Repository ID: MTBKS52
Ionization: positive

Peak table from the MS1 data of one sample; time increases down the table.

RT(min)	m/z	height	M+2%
6.94	156.968	1.2e1	-
6.94	102.022	8.0e0	-
6.94	446.090	7.1e0	-
6.99	616.301	1.4e1	-
6.99	558.181	1.1e1	-
7.02	186.959	5.3e1	-
7.04	159.966	2.6e1	-
7.04	117.963	9.1e0	-
7.04	113.015	8.1e0	-
7.05	171.992	1.6e1	-
7.06	714.061	2.2e1	-
7.08	110.019	2.8e1	-
7.08	479.135	8.1e0	-
7.12	133.102	2.7e1	-
7.12	107.086	2.2e1	-
7.12	559.268	1.9e1	-
7.12	155.005	1.5e1	-
7.12	171.103	1.4e1	-
7.13	505.353	4.7e1	-
7.13	681.427	4.7e1	-
7.13	709.373	3.0e1	-
7.13	585.414	1.7e1	-
7.13	167.145	1.6e1	-
7.13	169.980	1.6e1	-
7.13	179.140	8.4e0	-
7.14	387.149	4.1e1	-
7.14	708.382	3.9e1	-
7.14	213.154	3.8e1	-
7.14	367.188	3.7e1	-
7.14	374.292	1.3e1	-
7.15	159.120	4.0e1	-
7.15	277.210	2.6e1	-
7.15	1092.506	2.3e1	-
7.15	386.159	2.2e1	-
7.15	112.962	1.5e1	-
7.15	171.995	9.1e0	-
7.15	177.128	4.2e1	-
7.15	682.419	1.8e1	-
7.16	163.045	1.5e1	-
7.17	111.523	8.1e0	-
7.19	241.888	1.2e1	-
7.19	325.113	1.2e1	-
7.20	661.297	3.0e1	-
7.21	616.304	1.7e1	-
7.22	201.014	1.2e1	-
7.23	159.967	1.0e1	-
7.25	182.985	1.7e1	-
7.27	528.154	4.7e1	-
7.27	111.521	8.1e0	-
7.28	659.152	2.6e1	-
7.28	154.992	2.1e1	-
7.28	117.950	1.1e1	-
7.30	111.982	1.8e1	-
7.30	115.968	1.7e1	-
7.30	199.984	8.4e0	-
7.32	159.972	1.3e1	-
7.32	141.000	9.1e0	-
7.32	100.508	1.6e1	-
7.33	659.145	1.9e1	-
7.36	303.885	9.1e0	-
7.36	112.515	6.1e0	-
7.37	102.090	1.1e1	-
7.37	127.039	1.5e1	-
7.37	127.967	7.1e0	-
7.38	473.140	3.7e1	-
7.38	226.180	1.4e1	-
7.38	331.085	9.4e0	-
7.39	110.019	2.5e1	-
7.39	100.510	1.9e1	-
7.40	128.951	4.8e1	-
7.40	114.977	7.7e0	-
7.40	117.933	7.1e0	-
7.41	112.518	1.2e1	-
7.41	433.112	1.2e1	-
7.41	331.090	8.1e0	-
7.42	201.004	1.2e1	-
7.43	113.020	9.1e0	-
7.43	115.968	1.9e1	-
7.44	269.179	2.0e1	-
7.44	143.969	1.0e1	-
7.45	186.961	5.4e1	-
7.45	169.982	2.1e1	-
7.45	112.961	1.3e1	-
7.45	130.010	7.4e0	-
7.46	111.520	1.2e1	-
7.47	176.969	7.1e0	-
7.48	111.982	1.9e1	-
7.48	100.013	8.1e0	-
7.48	147.117	4.1e1	-
7.48	211.137	2.2e1	-
7.48	325.092	7.1e0	-
7.49	238.066	3.4e1	-
7.49	111.527	8.1e0	-
7.50	283.063	3.2e1	-
7.50	324.097	1.6e1	-
7.51	102.091	8.1e0	-
7.54	100.511	1.5e1	-
7.54	685.454	4.8e1	-
7.54	712.416	3.6e1	-
7.54	625.464	2.2e1	-
7.54	384.166	1.7e1	-
7.54	407.175	1.3e1	-
7.55	267.071	4.8e1	-
7.55	683.477	4.4e1	-
7.55	720.398	3.5e1	-
7.55	167.146	2.6e1	-
7.55	1097.547	2.6e1	-
7.55	710.409	1.9e1	-
7.55	178.136	9.7e0	-
7.56	186.958	3.9e1	-
7.56	308.099	2.6e1	-
7.56	151.114	1.9e1	-
7.56	259.211	1.8e1	-
7.56	722.413	1.3e1	-
7.56	114.974	1.1e1	-
7.56	117.965	1.1e1	-
7.57	141.961	4.4e1	-
7.57	367.159	3.0e1	-
7.57	115.968	1.9e1	-
7.57	107.085	1.1e1	-
7.58	177.131	4.4e1	-
7.58	297.241	1.5e1	-
7.58	283.063	1.4e1	-
7.58	148.124	6.1e0	-
7.59	389.166	3.0e1	-
7.59	1098.544	1.7e1	-
7.59	610.310	8.0e0	-
7.60	768.334	9.8e0	-
7.61	115.964	1.9e1	-
7.61	111.981	1.6e1	-
7.61	427.186	1.1e1	-
7.62	110.018	1.7e1	-
7.63	112.966	1.2e1	-
7.63	309.176	1.0e1	-
7.63	143.955	9.1e0	-
7.64	387.169	5.3e1	-
7.64	596.322	3.1e1	-
7.64	604.323	2.0e1	-
7.65	133.103	4.8e1	-
7.65	789.362	1.2e1	-
7.65	137.093	1.1e1	-
7.65	453.279	4.6e1	-
7.65	135.119	4.0e1	-
7.65	137.135	3.7e1	-
7.65	121.103	2.7e1	-
7.65	750.316	2.7e1	-
7.65	569.387	2.7e1	-
7.66	866.398	3.0e1	-
7.66	752.306	1.7e1	-
7.66	109.103	1.2e1	-
7.67	273.085	4.3e1	-
7.67	487.238	3.4e1	-
7.67	105.071	2.3e1	-
7.67	761.309	1.7e1	-
7.68	536.146	1.3e1	-
7.69	107.083	1.4e1	-
7.70	140.992	9.9e0	-
7.71	100.506	1.3e1	-
7.71	114.967	1.2e1	-
7.73	156.974	1.3e1	-
7.73	369.011	1.0e1	-
7.73	112.514	8.1e0	-
7.73	115.071	7.1e0	-
7.75	110.021	1.8e1	-
7.76	454.280	9.1e0	-
7.76	123.085	8.4e0	-
7.77	156.968	1.2e1	-
7.79	112.015	3.9e1	-
7.79	139.990	1.4e1	-
7.79	142.970	8.1e0	-
7.80	524.284	7.1e0	-
7.80	100.015	6.1e0	-
7.81	130.014	1.0e1	-
7.82	184.989	1.7e1	-
7.82	111.520	1.2e1	-
7.86	110.020	3.3e1	-
7.86	100.508	2.4e1	-
7.86	145.934	1.9e1	-
7.87	199.988	8.1e0	-
7.87	176.966	7.1e0	-
7.87	275.892	6.1e0	-
7.89	117.961	9.1e0	-
7.90	113.015	7.1e0	-
7.90	102.092	7.1e0	-
7.92	100.511	1.9e1	-
7.94	243.886	8.1e0	-
7.95	258.888	1.4e1	-
7.95	201.009	1.3e1	-
7.96	449.262	6.1e0	-
7.98	156.970	2.2e1	-
7.98	114.972	1.2e1	-
7.99	130.012	9.1e0	-
8.02	111.521	1.6e1	-
8.04	159.963	1.3e1	-
8.04	125.966	6.7e0	-
8.05	243.888	6.1e0	-
8.07	241.889	2.5e1	-
8.07	154.993	2.3e1	-
8.08	142.961	7.1e0	-
8.08	100.010	6.2e0	-
